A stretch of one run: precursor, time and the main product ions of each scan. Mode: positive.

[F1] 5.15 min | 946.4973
{"productMz": [946.4948, 898.5306, 876.5532, 859.4587, 839.4641, 715.4763, 599.5093, 531.2186], "rel_int": [76, 54, 100, 13, 6, 6, 9, 38]}

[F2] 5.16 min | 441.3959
{"productMz": [412.4065, 412.3800, 412.3134, 412.2890, 395.3839, 395.2694, 391.2886, 279.1601, 167.0337, 149.0231], "rel_int": [7, 12, 6, 7, 5, 9, 45, 12, 8, 100]}

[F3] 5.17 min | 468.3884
{"productMz": [458.4211, 441.2978, 412.3824, 412.2881, 391.2851, 325.3105, 174.1483, 156.1376], "rel_int": [100, 3, 3, 3, 7, 12, 15, 4]}

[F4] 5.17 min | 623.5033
{"productMz": [623.5013, 468.3984, 468.3677, 468.3045, 458.4202, 412.3776, 391.2845, 325.3118, 283.1811, 174.1498], "rel_int": [19, 4, 5, 4, 100, 5, 9, 11, 2, 8]}

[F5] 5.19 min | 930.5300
{"productMz": [930.5261, 900.5647, 883.5364, 760.4930, 745.5239, 702.5682, 701.5600, 623.5013, 207.9958, 184.0717], "rel_int": [100, 8, 4, 3, 8, 3, 50, 35, 6, 4]}

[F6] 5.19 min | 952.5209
{"productMz": [952.5094, 930.5293, 900.5602, 865.4850, 843.4918, 745.5158, 723.5317, 701.5579, 623.5030, 207.9981], "rel_int": [37, 100, 4, 6, 3, 13, 3, 27, 16, 5]}

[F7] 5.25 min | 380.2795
{"productMz": [380.2802, 309.2282, 309.1957, 251.0472, 235.1697, 195.1188, 179.1018, 149.0225, 102.1275, 60.0837], "rel_int": [8, 7, 4, 4, 32, 6, 4, 69, 100, 5]}

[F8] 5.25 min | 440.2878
{"productMz": [380.3737, 363.3075, 309.2264, 279.1624, 251.0444, 235.1658, 179.1077, 149.0227, 59.0611, 59.0515], "rel_int": [27, 15, 22, 17, 22, 45, 19, 100, 14, 16]}

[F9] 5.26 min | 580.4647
{"productMz": [580.4647, 523.2571, 302.1419, 301.1402, 253.1214, 235.1704, 215.0818, 159.0796, 159.0198, 131.0852], "rel_int": [6, 100, 12, 13, 7, 6, 13, 55, 13, 6]}

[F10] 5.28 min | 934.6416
{"productMz": [934.6427, 859.5764, 858.5738, 838.4808, 822.5062, 749.4244, 674.5189, 673.5206, 599.5024], "rel_int": [12, 100, 61, 14, 10, 3, 2, 2, 16]}

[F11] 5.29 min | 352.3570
{"productMz": [352.3569, 277.2169, 235.1693, 179.1047, 149.0210, 115.0777, 101.0591, 86.0973, 74.0968, 59.0640], "rel_int": [100, 13, 29, 6, 2, 2, 1, 1, 13, 2]}

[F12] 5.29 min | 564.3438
{"productMz": [564.3497, 415.3209, 415.2702, 415.2285, 415.1991, 352.3582, 277.2196, 260.1625, 235.1691, 219.1772], "rel_int": [13, 4, 16, 5, 4, 100, 5, 4, 16, 6]}

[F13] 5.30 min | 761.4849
{"productMz": [736.5293, 718.5184, 704.5248, 632.3336, 595.4735, 576.5073, 301.1429, 219.1734, 184.0724], "rel_int": [100, 4, 32, 2, 11, 13, 2, 6, 11]}

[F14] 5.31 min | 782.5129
{"productMz": [778.5421, 736.5237, 184.0733], "rel_int": [100, 7, 22]}

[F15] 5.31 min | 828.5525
{"productMz": [828.5599, 782.5082, 778.5415, 736.5253, 564.3470, 184.0729], "rel_int": [100, 16, 73, 5, 2, 25]}

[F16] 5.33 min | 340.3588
{"productMz": [340.3553, 281.1731, 281.1558, 207.0914, 206.0888, 205.0877, 151.0271, 150.0259, 149.0222, 121.0278], "rel_int": [81, 3, 3, 7, 3, 4, 50, 37, 100, 2]}

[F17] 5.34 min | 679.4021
{"productMz": [670.4702, 653.4426, 621.3476, 519.3651, 385.2976, 119.0850, 59.0626], "rel_int": [39, 100, 25, 4, 4, 6, 9]}

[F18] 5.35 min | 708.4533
{"productMz": [701.5598, 701.4313, 679.3869, 670.4664, 653.4367, 621.3522, 184.0726, 88.1124], "rel_int": [100, 2, 88, 17, 59, 16, 49, 15]}

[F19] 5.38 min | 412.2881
{"productMz": [412.2846, 395.2734, 395.2577, 382.3701, 382.2803, 382.2538, 366.2644, 279.0924, 175.1295, 59.0521], "rel_int": [64, 28, 29, 30, 36, 41, 100, 30, 33, 38]}

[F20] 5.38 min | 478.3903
{"productMz": [478.3857, 454.3250, 454.2970, 413.2673, 412.2882, 366.3730, 366.2625, 301.1408, 88.1123], "rel_int": [19, 3, 4, 100, 5, 2, 2, 7, 79]}

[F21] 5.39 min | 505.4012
{"productMz": [505.4066, 478.3983, 478.3755, 454.2933, 413.2664, 412.2917, 395.2743, 366.2721, 301.1460, 59.0623], "rel_int": [40, 21, 9, 4, 100, 3, 3, 3, 6, 44]}

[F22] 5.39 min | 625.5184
{"productMz": [625.5182, 534.4570, 505.4558, 505.4294, 505.4001, 478.4084, 478.3825, 413.2649, 339.2895, 59.0622], "rel_int": [100, 9, 4, 8, 20, 6, 13, 48, 11, 4]}

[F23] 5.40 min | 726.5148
{"productMz": [726.5148, 689.5604, 675.4236, 625.5212, 413.2689, 184.0728], "rel_int": [11, 100, 6, 13, 2, 47]}

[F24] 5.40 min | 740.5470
{"productMz": [740.5460, 726.5222, 689.5562, 675.4436, 675.4172, 667.4518, 625.5207, 413.2718, 184.0725, 88.1128], "rel_int": [10, 19, 100, 3, 4, 2, 13, 3, 18, 2]}

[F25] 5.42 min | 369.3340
{"productMz": [352.2418, 238.1953, 221.1485, 196.1396, 151.0730, 145.0928, 123.1146, 67.0584, 59.0612, 59.0539], "rel_int": [100, 26, 95, 51, 21, 21, 19, 24, 21, 16]}

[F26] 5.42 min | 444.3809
{"productMz": [429.3739, 429.2427, 427.3825, 315.2535, 205.1208, 203.1263, 185.1183, 165.0903, 163.1107, 139.1134], "rel_int": [100, 3, 10, 3, 4, 10, 3, 19, 3, 3]}

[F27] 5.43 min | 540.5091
{"productMz": [540.5023, 503.3946, 503.3704, 447.3468, 429.3752, 427.3776, 289.1810, 203.1249, 149.0238, 59.0623], "rel_int": [20, 10, 27, 65, 100, 13, 12, 7, 19, 43]}

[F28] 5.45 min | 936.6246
{"productMz": [936.6253, 900.5560, 878.5700, 841.4830, 717.4894, 184.0726], "rel_int": [35, 28, 100, 9, 12, 9]}

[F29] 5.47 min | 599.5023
{"productMz": [599.5032, 482.4558, 464.4432, 447.3523, 429.3727, 383.3353, 383.3186, 301.1439, 264.2697, 149.0252], "rel_int": [72, 16, 82, 20, 31, 52, 14, 13, 100, 19]}

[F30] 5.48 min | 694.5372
{"productMz": [694.5303, 599.5071, 579.5333, 482.4532, 464.4518, 429.3723, 383.3310, 313.2734, 301.1399, 264.2709], "rel_int": [42, 54, 100, 6, 19, 8, 29, 6, 5, 32]}

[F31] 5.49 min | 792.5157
{"productMz": [792.5178, 786.5140, 730.5360, 704.5334, 645.4888, 601.5205, 385.2715], "rel_int": [19, 99, 32, 2, 100, 32, 14]}

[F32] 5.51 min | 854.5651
{"productMz": [854.5720, 692.5231, 692.4127, 414.2713, 413.2645, 184.0726], "rel_int": [100, 58, 1, 3, 2, 36]}

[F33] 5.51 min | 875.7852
{"productMz": [854.5726, 692.5245, 184.0722], "rel_int": [100, 23, 16]}

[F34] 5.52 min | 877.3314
{"productMz": [854.5698, 692.5279, 615.5357, 600.5105, 184.0735], "rel_int": [100, 21, 3, 4, 10]}

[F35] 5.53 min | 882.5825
{"productMz": [882.5806, 880.5802, 697.5178, 695.5031, 186.0774, 185.0755, 184.0729], "rel_int": [100, 79, 15, 2, 4, 7, 21]}

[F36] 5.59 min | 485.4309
{"productMz": [485.4352, 102.0640, 59.0630], "rel_int": [42, 2, 100]}

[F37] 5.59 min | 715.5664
{"productMz": [613.5829, 613.5148, 613.4364, 600.4993, 485.4278, 327.2880, 184.0736], "rel_int": [3, 100, 3, 3, 6, 13, 17]}

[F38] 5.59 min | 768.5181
{"productMz": [768.5126, 715.6251, 715.5745, 613.5149, 485.4226, 361.2758, 327.2874, 310.2770, 203.1834, 184.0721], "rel_int": [65, 4, 41, 100, 4, 28, 14, 5, 3, 31]}

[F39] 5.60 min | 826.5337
{"productMz": [826.5356, 808.5197, 806.5119, 767.4594, 623.5020, 588.3311, 184.0729], "rel_int": [27, 75, 100, 3, 4, 2, 4]}

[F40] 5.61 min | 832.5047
{"productMz": [832.4952, 826.5319, 808.5248, 806.5137, 767.4644, 643.4712, 623.5068, 186.0782, 185.0745, 184.0724], "rel_int": [4, 50, 72, 100, 7, 6, 4, 3, 8, 35]}

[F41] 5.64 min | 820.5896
{"productMz": [820.5803, 730.5400, 717.5900, 699.5833, 184.0729], "rel_int": [9, 100, 30, 3, 32]}

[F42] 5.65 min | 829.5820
{"productMz": [829.5709, 822.4825, 820.5801, 730.5363, 717.5914], "rel_int": [15, 100, 5, 28, 7]}

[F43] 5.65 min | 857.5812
{"productMz": [857.5861, 830.5738, 184.0736], "rel_int": [32, 100, 43]}

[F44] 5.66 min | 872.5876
{"productMz": [872.5890, 858.5073, 857.5848, 830.5739, 815.4636, 717.4872, 695.5086, 184.0725], "rel_int": [33, 100, 6, 7, 13, 31, 2, 3]}

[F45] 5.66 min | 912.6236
{"productMz": [876.5530, 872.5842, 858.5049, 854.5680, 817.4832, 815.4678, 727.5609, 717.4859, 693.4959, 184.0730], "rel_int": [67, 70, 100, 48, 9, 8, 34, 28, 10, 8]}

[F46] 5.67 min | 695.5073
{"productMz": [695.5031, 580.5424, 219.1738, 203.1422, 187.1092, 161.1322, 145.1001, 133.0997, 131.0841, 119.0863], "rel_int": [100, 11, 71, 22, 2, 3, 3, 3, 2, 2]}

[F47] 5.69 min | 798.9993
{"productMz": [792.5541, 784.5182, 780.5526, 184.0724], "rel_int": [100, 2, 21, 23]}

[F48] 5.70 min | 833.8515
{"productMz": [792.5549, 780.5544, 184.0731], "rel_int": [100, 18, 12]}

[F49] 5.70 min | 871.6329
{"productMz": [852.5552, 834.5401, 833.5902, 833.5602, 794.5679, 793.4737, 792.5515, 780.5670, 669.4923, 184.0733], "rel_int": [100, 3, 13, 8, 3, 15, 61, 10, 14, 3]}

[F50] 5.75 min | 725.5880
{"productMz": [723.2450, 666.4847, 542.4917, 146.9808], "rel_int": [3, 100, 61, 2]}

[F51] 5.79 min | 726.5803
{"productMz": [724.2464, 667.4867, 666.4838, 543.4944, 542.4913], "rel_int": [3, 100, 10, 58, 10]}

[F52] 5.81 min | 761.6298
{"productMz": [738.5352, 720.5333, 706.5385, 703.5759, 597.4883, 311.2569, 184.0731], "rel_int": [100, 4, 3, 76, 54, 4, 33]}

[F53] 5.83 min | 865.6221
{"productMz": [807.5718, 652.5421, 651.5352, 385.2744, 341.3054], "rel_int": [11, 4, 100, 2, 5]}

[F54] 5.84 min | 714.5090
{"productMz": [714.5113, 651.5349, 573.4833], "rel_int": [17, 100, 13]}

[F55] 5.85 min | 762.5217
{"productMz": [762.5165, 744.5541, 728.5200, 714.5121, 704.5793, 669.4433, 651.5308, 621.4869, 577.5177, 184.0723], "rel_int": [100, 87, 37, 3, 5, 5, 18, 59, 73, 22]}

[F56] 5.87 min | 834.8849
{"productMz": [808.5801, 806.5706, 788.5259, 651.5427, 647.5004, 185.0749, 184.0723], "rel_int": [100, 98, 4, 3, 4, 4, 24]}

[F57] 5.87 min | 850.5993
{"productMz": [835.5736, 835.5299, 834.5905, 832.6105, 832.5806, 808.5792, 806.5676, 651.5326, 647.5089, 184.0722], "rel_int": [3, 5, 41, 3, 4, 98, 100, 63, 4, 25]}

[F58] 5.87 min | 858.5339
{"productMz": [850.5809, 834.5951, 832.5831, 808.5800, 806.5720, 673.5115, 651.5344, 207.9970, 185.0752, 184.0723], "rel_int": [87, 22, 8, 49, 50, 19, 67, 14, 23, 100]}

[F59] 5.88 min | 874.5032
{"productMz": [858.5884, 858.4936, 850.5808, 787.4541, 673.5125, 651.5338, 185.0753, 184.0717], "rel_int": [100, 3, 3, 9, 5, 3, 3, 12]}

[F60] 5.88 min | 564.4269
{"productMz": [564.4353, 547.4083, 379.2047, 361.2269, 305.8545, 289.1880, 211.0256, 193.0174, 169.1914, 120.9953], "rel_int": [100, 86, 29, 6, 5, 55, 14, 48, 5, 64]}

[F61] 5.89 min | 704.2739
{"productMz": [686.5696, 627.5379, 341.3053, 185.0756, 184.0730], "rel_int": [2, 100, 9, 13, 76]}

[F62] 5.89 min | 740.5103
{"productMz": [730.5967, 712.5822, 599.4961, 185.0767, 184.0737], "rel_int": [100, 4, 14, 15, 83]}

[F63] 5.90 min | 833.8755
{"productMz": [759.5656, 756.5567, 649.5154, 207.9979, 185.0762, 184.0734], "rel_int": [43, 100, 4, 4, 4, 31]}

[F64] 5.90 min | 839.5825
{"productMz": [834.5322, 833.6090, 759.5670, 756.5591, 698.5236, 697.5209, 654.5475, 653.5449, 652.5391], "rel_int": [12, 14, 5, 12, 100, 7, 23, 5, 6]}

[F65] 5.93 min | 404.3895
{"productMz": [369.3476, 259.2382, 247.2425, 189.1642, 175.1463, 161.1313, 147.1152, 137.1306, 135.1164, 133.0985], "rel_int": [100, 6, 7, 5, 5, 14, 15, 6, 15, 6]}

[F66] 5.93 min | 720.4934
{"productMz": [718.5392, 637.2871, 449.1454, 449.1238, 369.3509, 359.2532, 184.0723], "rel_int": [45, 100, 2, 2, 9, 2, 22]}

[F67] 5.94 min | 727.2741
{"productMz": [720.5787, 720.5104, 718.5461, 718.4700, 637.2855, 586.4993, 449.1335, 369.3555, 362.2467, 184.0738], "rel_int": [3, 19, 32, 2, 100, 3, 6, 9, 4, 16]}

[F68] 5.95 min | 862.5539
{"productMz": [862.5555, 750.5428, 732.5516, 721.5215, 677.5467, 609.4886, 565.5189, 549.4858, 476.3147, 184.0717], "rel_int": [95, 19, 100, 2, 87, 6, 6, 2, 2, 42]}

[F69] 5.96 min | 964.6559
{"productMz": [964.6568, 906.6015, 880.5835, 862.5602, 822.6035, 732.5509, 695.5029, 677.5519, 184.0728], "rel_int": [15, 53, 100, 12, 5, 6, 13, 9, 15]}

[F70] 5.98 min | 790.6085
{"productMz": [790.6041, 754.5389, 735.5657, 732.5557, 695.4632, 649.5177, 605.5436, 571.4672, 369.3521, 184.0734], "rel_int": [29, 72, 31, 100, 12, 5, 7, 8, 8, 20]}

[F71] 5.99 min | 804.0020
{"productMz": [792.5861, 790.6013, 775.5498, 754.5390, 735.5640, 734.5604, 732.5538, 605.5452, 603.5359, 184.0735], "rel_int": [15, 10, 9, 16, 7, 14, 48, 3, 100, 4]}

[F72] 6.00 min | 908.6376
{"productMz": [812.5462, 807.5776, 723.5364, 627.5370, 341.3065, 184.0731], "rel_int": [32, 5, 8, 100, 15, 5]}

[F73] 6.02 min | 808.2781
{"productMz": [806.5693, 806.0003, 186.0772, 185.0753, 184.0727, 124.9997, 86.0973], "rel_int": [6, 10, 18, 36, 100, 6, 2]}

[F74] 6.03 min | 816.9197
{"productMz": [814.5430, 806.5661, 676.5317, 675.5255, 673.5203, 629.5425, 628.5364, 627.5355, 341.3058, 184.0727], "rel_int": [42, 13, 5, 13, 100, 17, 24, 37, 4, 4]}

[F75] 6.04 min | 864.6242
{"productMz": [828.5563, 806.5697, 769.4819, 723.5344, 645.4872, 385.2756, 184.0735], "rel_int": [7, 100, 3, 94, 3, 4, 11]}

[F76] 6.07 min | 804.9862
{"productMz": [717.5908, 699.5873, 516.5123, 184.0724, 124.9989], "rel_int": [19, 4, 2, 100, 5]}

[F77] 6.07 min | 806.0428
{"productMz": [803.9993, 623.5007, 550.3264, 496.3369, 185.1671, 184.9608, 184.8555, 184.0722, 124.9993, 86.0968], "rel_int": [15, 2, 3, 5, 3, 4, 3, 100, 7, 3]}

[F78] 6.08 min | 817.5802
{"productMz": [806.5704, 800.5500, 759.5697, 676.5299, 628.5366, 627.5348, 184.0727], "rel_int": [100, 4, 14, 5, 32, 3, 45]}

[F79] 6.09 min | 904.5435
{"productMz": [904.5371, 832.5862, 627.5341, 184.0723], "rel_int": [23, 100, 8, 40]}

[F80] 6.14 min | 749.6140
{"productMz": [749.6150, 720.5579, 184.0731], "rel_int": [21, 100, 79]}

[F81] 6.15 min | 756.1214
{"productMz": [754.5378, 749.6158, 720.5559, 695.4611, 571.4672, 549.4866, 184.0735], "rel_int": [35, 45, 100, 6, 6, 2, 26]}

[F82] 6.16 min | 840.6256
{"productMz": [834.5948, 782.5699, 699.5359, 655.5594, 185.0768, 184.0737], "rel_int": [100, 92, 21, 7, 4, 26]}

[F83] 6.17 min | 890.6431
{"productMz": [890.6340, 854.5701, 840.5699, 834.5929, 832.5853, 795.4978, 782.5690, 699.5350, 671.5010, 184.0730], "rel_int": [25, 54, 13, 13, 100, 8, 33, 7, 8, 14]}

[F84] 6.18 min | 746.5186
{"productMz": [623.5072, 623.4733, 605.4940, 385.2655, 383.2614, 364.2635, 362.2470, 279.2751, 277.2484, 184.0722], "rel_int": [7, 5, 16, 13, 35, 18, 18, 4, 6, 100]}

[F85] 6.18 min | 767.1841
{"productMz": [746.5639, 626.5143, 625.5125, 624.5099, 623.5070, 582.5433], "rel_int": [5, 100, 29, 25, 3, 2]}

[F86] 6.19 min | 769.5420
{"productMz": [769.5383, 767.5368, 758.5698, 628.5198, 626.5150, 625.5107, 624.5062, 623.5068], "rel_int": [19, 57, 3, 7, 100, 25, 25, 2]}

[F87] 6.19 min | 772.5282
{"productMz": [772.5320, 769.5413, 767.5344, 631.5106, 628.5223, 626.5131, 625.5104, 624.5094, 388.2620, 385.2743], "rel_int": [100, 39, 36, 11, 19, 72, 14, 13, 18, 37]}

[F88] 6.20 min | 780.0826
{"productMz": [772.5270, 769.5435, 767.5329, 721.4726, 651.5345, 626.5125, 625.5134, 597.4819, 388.2596, 385.2713], "rel_int": [100, 17, 18, 38, 17, 26, 13, 32, 13, 34]}

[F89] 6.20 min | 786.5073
{"productMz": [786.5139, 780.5550, 772.5284, 743.4600, 721.4806, 645.4869, 623.4977, 597.4869, 185.0762, 184.0731], "rel_int": [100, 25, 3, 12, 3, 17, 3, 3, 3, 12]}

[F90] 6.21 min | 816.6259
{"productMz": [808.5881, 758.5695, 675.5316, 631.5546, 184.0731], "rel_int": [33, 100, 6, 11, 29]}

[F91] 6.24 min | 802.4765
{"productMz": [802.4846, 722.5128, 704.5026, 581.4913, 364.2603, 359.2579, 279.2666, 266.2830, 219.1739, 184.0725], "rel_int": [25, 100, 4, 18, 30, 54, 4, 5, 6, 4]}

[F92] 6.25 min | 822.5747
{"productMz": [822.5804, 802.5699, 802.4833, 764.5256, 722.5111, 637.5549, 623.5021, 387.2877, 359.2589, 184.0723], "rel_int": [100, 8, 16, 8, 16, 31, 8, 3, 3, 9]}

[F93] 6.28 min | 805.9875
{"productMz": [803.9964, 790.5622, 747.5731, 747.4927, 649.5198, 623.4997, 339.2879, 184.0726], "rel_int": [2, 6, 3, 4, 100, 3, 3, 53]}

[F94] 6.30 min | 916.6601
{"productMz": [916.6514, 866.6108, 858.6013, 808.5864, 725.5460, 681.5742, 184.0724], "rel_int": [12, 34, 55, 100, 17, 2, 14]}

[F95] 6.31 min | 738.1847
{"productMz": [597.4846, 594.5565, 579.5352], "rel_int": [2, 13, 100]}

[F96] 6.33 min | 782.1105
{"productMz": [579.5353, 327.2903, 253.2529, 184.0729], "rel_int": [100, 3, 2, 10]}

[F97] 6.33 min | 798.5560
{"productMz": [798.5634, 782.5714, 740.5251, 613.5560, 599.5052, 579.5360, 414.2772, 391.2873, 385.2740, 184.0729], "rel_int": [51, 100, 4, 12, 4, 51, 3, 4, 5, 23]}

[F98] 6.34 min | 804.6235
{"productMz": [798.5605, 782.5708, 746.5727, 649.5192, 613.5578, 599.5052, 579.5342, 414.2750, 385.2755, 184.0724], "rel_int": [84, 64, 100, 7, 22, 6, 25, 5, 8, 33]}

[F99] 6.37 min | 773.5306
{"productMz": [731.6080, 713.5973, 601.5194, 579.5347, 195.0027, 185.0767, 184.0730, 124.9996], "rel_int": [42, 5, 3, 6, 13, 5, 100, 3]}

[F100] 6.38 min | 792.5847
{"productMz": [792.5880, 790.0590, 773.5845, 734.5722, 651.5300, 650.5192, 649.5208, 607.5580, 606.5562, 184.0732], "rel_int": [100, 1, 4, 15, 12, 1, 1, 4, 1, 21]}

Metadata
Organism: Mus musculus
Run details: material: retinal tissue; method: QTOF positive mode; time: 1 year old; genotype: ABCA1/ABCG1 double knockout, macrophage specific (LysM Cre); sex: female
Dataset: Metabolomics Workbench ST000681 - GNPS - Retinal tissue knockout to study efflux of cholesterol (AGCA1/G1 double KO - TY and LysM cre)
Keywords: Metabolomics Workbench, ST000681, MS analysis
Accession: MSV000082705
